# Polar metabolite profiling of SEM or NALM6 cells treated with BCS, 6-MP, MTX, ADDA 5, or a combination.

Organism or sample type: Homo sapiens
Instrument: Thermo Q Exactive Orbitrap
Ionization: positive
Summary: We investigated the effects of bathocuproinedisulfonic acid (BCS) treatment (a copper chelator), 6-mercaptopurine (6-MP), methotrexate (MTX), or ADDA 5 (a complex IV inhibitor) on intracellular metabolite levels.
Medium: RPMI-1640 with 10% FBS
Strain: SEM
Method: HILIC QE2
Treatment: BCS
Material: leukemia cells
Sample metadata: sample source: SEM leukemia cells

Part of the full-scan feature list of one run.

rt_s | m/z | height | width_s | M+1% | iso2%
263 | 199.072 | 2.3e5 | 25 | - | -
265 | 124.082 | 1.2e6 | 25 | - | -
266 | 842.951 | 2.8e5 | 12 | 54 | -
266 | 217.082 | 2.8e5 | 27 | - | -
266 | 286.092 | 2.5e5 | 45 | - | -
269 | 139.123 | 1.4e5 | 72 | - | -
269 | 396.979 | 1.4e5 | 19 | - | -
270 | 259.092 | 5.0e5 | 26 | - | -
270 | 257.091 | 1.5e5 | 17 | - | -
270 | 327.118 | 1.5e5 | 35 | - | -
272 | 281.099 | 2.0e5 | 27 | - | -
272 | 244.081 | 1.9e5 | 78 | - | -
273 | 225.069 | 7.4e5 | 6 | - | -
273 | 319.020 | 6.3e5 | 17 | - | -
273 | 816.931 | 3.5e5 | 23 | - | -
273 | 419.964 | 3.2e5 | 36 | - | -
273 | 241.082 | 2.8e5 | 26 | - | -
273 | 184.108 | 2.4e5 | 42 | - | -
273 | 145.097 | 2.3e5 | 38 | - | -
273 | 242.067 | 2.3e5 | 30 | - | -
273 | 420.956 | 2.3e5 | 16 | - | -
273 | 434.935 | 1.9e5 | 33 | - | -
273 | 348.994 | 1.8e5 | 41 | - | -
273 | 413.968 | 1.7e5 | 33 | - | -
273 | 216.087 | 1.7e5 | 64 | - | -
273 | 158.190 | 1.7e5 | 19 | - | -
273 | 295.049 | 1.6e5 | 13 | - | -
273 | 180.077 | 1.6e5 | 25 | - | -
273 | 207.124 | 1.6e5 | 16 | - | -
273 | 128.034 | 1.5e5 | 27 | - | -
273 | 199.083 | 1.3e5 | 25 | - | -
275 | 220.118 | 1.2e6 | 81 | 13 | -
275 | 241.155 | 3.1e5 | 25 | - | -
275 | 362.080 | 2.6e5 | 19 | - | -
276 | 99.079 | 1.2e6 | 6 | - | -
276 | 99.068 | 3.2e5 | 12 | - | -
276 | 82.048 | 2.2e5 | 36 | - | -
276 | 111.075 | 2.0e5 | 51 | - | -
276 | 150.086 | 1.8e5 | 20 | - | -
276 | 200.184 | 1.7e5 | 212 | - | -
276 | 135.080 | 1.7e5 | 22 | - | -
278 | 156.113 | 1.9e5 | 25 | - | -
279 | 226.017 | 2.4e5 | 43 | - | -
282 | 192.087 | 1.2e6 | 22 | 8 | -
282 | 180.066 | 4.4e5 | 16 | - | -
282 | 278.087 | 3.8e5 | 22 | - | -
282 | 245.113 | 3.5e5 | 26 | - | -
282 | 414.029 | 2.9e5 | 35 | - | -
282 | 230.113 | 2.2e5 | 23 | - | -
282 | 158.045 | 2.1e5 | 14 | - | -
282 | 310.068 | 1.7e5 | 69 | - | -
282 | 135.080 | 1.4e5 | 29 | - | -
283 | 353.116 | 1.5e5 | 39 | - | -
286 | 99.079 | 1.5e6 | 9 | - | -
286 | 791.966 | 1.0e6 | 54 | - | -
286 | 98.068 | 3.3e5 | 17 | - | -
286 | 420.318 | 1.7e5 | 36 | - | -
286 | 196.108 | 1.7e5 | 38 | - | -
288 | 100.087 | 6.0e5 | 13 | - | -
288 | 495.027 | 1.8e5 | 25 | - | -
288 | 102.091 | 1.5e5 | 39 | - | -
288 | 212.103 | 1.4e5 | 14 | - | -
289 | 96.068 | 3.5e5 | 12 | - | -
289 | 493.047 | 2.8e5 | 10 | - | -
289 | 86.073 | 2.0e5 | 9 | - | -
289 | 150.086 | 1.6e5 | 22 | - | -
289 | 207.088 | 1.6e5 | 22 | - | -
289 | 146.081 | 1.6e5 | 32 | - | -
289 | 166.061 | 1.4e5 | 20 | - | -
289 | 174.090 | 1.4e5 | 12 | - | -
289 | 182.104 | 1.3e5 | 10 | - | -
289 | 200.093 | 1.3e5 | 29 | - | -
292 | 101.035 | 1.1e6 | 13 | - | -
292 | 76.039 | 9.5e5 | 13 | - | -
292 | 231.097 | 5.7e5 | 49 | - | -
292 | 179.082 | 2.2e5 | 30 | - | -
294 | 99.079 | 1.4e6 | 4 | - | -
294 | 107.060 | 6.7e5 | 14 | - | -
294 | 96.056 | 4.7e5 | 19 | - | -
294 | 99.068 | 4.5e5 | 13 | - | -
294 | 98.075 | 3.0e5 | 27 | - | -
294 | 124.072 | 2.7e5 | 7 | - | -
294 | 187.181 | 1.9e5 | 17 | - | -
294 | 124.101 | 1.9e5 | 23 | - | -
294 | 127.106 | 1.4e5 | 17 | - | -
294 | 97.040 | 1.3e5 | 56 | - | -
296 | 452.021 | 1.4e6 | 32 | - | -
296 | 172.106 | 1.2e6 | 17 | - | -
296 | 175.110 | 1.1e6 | 17 | - | -
296 | 520.059 | 4.3e5 | 16 | - | -
296 | 793.964 | 2.5e5 | 48 | - | -
296 | 454.017 | 1.7e5 | 13 | - | -
298 | 120.066 | 1.3e6 | 29 | - | -
298 | 124.051 | 5.0e5 | 23 | - | -
298 | 184.061 | 3.2e5 | 22 | - | -
299 | 241.064 | 1.4e6 | 6 | - | -
299 | 73.076 | 8.7e5 | 10 | - | -
299 | 225.069 | 6.4e5 | 6 | - | -
299 | 121.084 | 5.2e5 | 17 | - | -
299 | 193.109 | 4.5e5 | 6 | - | -
299 | 182.093 | 3.7e5 | 6 | - | -
299 | 118.065 | 3.3e5 | 10 | - | -
299 | 158.093 | 3.3e5 | 10 | - | -
299 | 100.051 | 2.6e5 | 20 | - | -
299 | 544.033 | 2.3e5 | 41 | - | -
299 | 114.103 | 2.1e5 | 14 | - | -
299 | 307.049 | 1.9e5 | 22 | - | -
299 | 233.114 | 1.7e5 | 25 | - | -
299 | 156.113 | 1.5e5 | 9 | - | -
299 | 90.108 | 1.4e5 | 32 | - | -
299 | 194.093 | 1.4e5 | 35 | - | -
301 | 128.101 | 1.0e6 | 20 | - | -
301 | 183.077 | 4.7e5 | 19 | - | -
301 | 111.081 | 4.3e5 | 9 | - | -
301 | 150.055 | 2.9e5 | 25 | - | -
301 | 166.050 | 2.0e5 | 38 | - | -
301 | 152.108 | 1.9e5 | 13 | - | -
301 | 185.056 | 1.7e5 | 16 | - | -
301 | 182.045 | 1.5e5 | 19 | - | -
301 | 179.027 | 1.5e5 | 17 | - | -
301 | 128.107 | 1.4e5 | 41 | - | -
301 | 149.060 | 1.3e5 | 12 | - | -
301 | 173.082 | 1.3e5 | 23 | - | -
302 | 124.093 | 1.1e6 | 17 | - | -
302 | 138.055 | 8.2e5 | 23 | - | -
302 | 124.094 | 4.7e5 | 9 | - | -
302 | 789.618 | 1.6e5 | 25 | - | -
302 | 103.054 | 1.5e5 | 14 | - | -
304 | 239.066 | 9.9e5 | 6 | - | -
304 | 149.064 | 2.4e5 | 42 | - | -
304 | 187.071 | 1.8e5 | 20 | - | -
304 | 124.063 | 1.6e5 | 12 | - | -
305 | 124.096 | 3.5e5 | 25 | - | -
305 | 380.984 | 2.2e5 | 52 | - | -
305 | 135.080 | 1.9e5 | 29 | - | -
305 | 126.087 | 1.6e5 | 27 | - | -
307 | 99.068 | 2.9e5 | 7 | - | -
307 | 124.124 | 2.2e5 | 17 | - | -
307 | 173.038 | 1.7e5 | 20 | - | -
308 | 162.090 | 1.9e5 | 27 | - | -
308 | 109.063 | 1.6e5 | 14 | - | -
310 | 73.076 | 1.5e6 | 6 | - | -
310 | 124.083 | 1.4e6 | 30 | - | -
310 | 157.061 | 7.2e5 | 51 | - | -
310 | 225.069 | 6.3e5 | 6 | - | -
310 | 168.113 | 4.9e5 | 7 | - | -
310 | 792.970 | 4.1e5 | 9 | - | -
310 | 101.107 | 2.3e5 | 23 | - | -
310 | 198.087 | 2.0e5 | 30 | - | -
310 | 321.065 | 1.9e5 | 13 | - | -
310 | 171.088 | 1.8e5 | 29 | - | -
310 | 207.124 | 1.7e5 | 39 | - | -
310 | 266.023 | 1.7e5 | 91 | - | -
310 | 467.032 | 1.6e5 | 9 | - | -
310 | 187.098 | 1.5e5 | 17 | - | -
310 | 139.061 | 1.5e5 | 23 | - | -
310 | 162.103 | 1.4e5 | 22 | - | -
310 | 182.104 | 1.4e5 | 13 | - | -
310 | 141.102 | 1.3e5 | 10 | - | -
311 | 124.051 | 5.4e5 | 9 | - | -
311 | 97.063 | 5.2e5 | 16 | - | -
311 | 82.048 | 1.8e5 | 16 | - | -
311 | 174.090 | 1.3e5 | 36 | - | -
312 | 202.071 | 1.3e6 | 20 | 7 | -
312 | 214.071 | 4.6e5 | 27 | - | -
312 | 142.050 | 3.1e5 | 23 | - | -
312 | 135.080 | 1.8e5 | 14 | - | -
312 | 225.087 | 1.5e5 | 30 | - | -
314 | 126.103 | 1.2e6 | 10 | - | -
314 | 186.095 | 2.0e5 | 29 | - | -
315 | 86.096 | 1.6e6 | 6 | - | -
315 | 155.082 | 1.1e6 | 29 | - | -
317 | 378.075 | 1.6e5 | 14 | - | -
317 | 172.061 | 1.3e5 | 27 | - | -
318 | 129.066 | 1.3e6 | 17 | - | -
318 | 88.076 | 1.3e6 | 19 | - | -
318 | 204.087 | 6.5e5 | 41 | - | -
318 | 250.092 | 5.6e5 | 19 | - | -
318 | 243.061 | 3.2e5 | 68 | - | -
318 | 418.008 | 1.8e5 | 13 | - | -
323 | 99.079 | 1.4e6 | 6 | - | -
323 | 100.063 | 1.0e6 | 9 | - | -
323 | 97.063 | 4.4e5 | 9 | - | -
323 | 99.068 | 3.3e5 | 7 | - | -
323 | 149.095 | 3.1e5 | 7 | - | -
323 | 135.080 | 1.8e5 | 26 | - | -
323 | 162.090 | 1.5e5 | 26 | - | -
324 | 124.082 | 1.6e6 | 13 | - | -
324 | 133.079 | 2.4e5 | 237 | - | -
324 | 98.068 | 2.4e5 | 22 | - | -
327 | 104.071 | 3.9e5 | 26 | - | -
327 | 130.159 | 3.3e5 | 23 | - | -
327 | 813.974 | 2.5e5 | 16 | - | -
327 | 213.160 | 2.2e5 | 273 | - | -
327 | 467.032 | 1.7e5 | 7 | - | -
327 | 186.087 | 1.7e5 | 16 | - | -
327 | 528.075 | 1.6e5 | 17 | - | -
327 | 221.103 | 1.4e5 | 16 | - | -
327 | 200.176 | 1.3e5 | 13 | - | -
328 | 437.021 | 3.4e5 | 25 | - | -
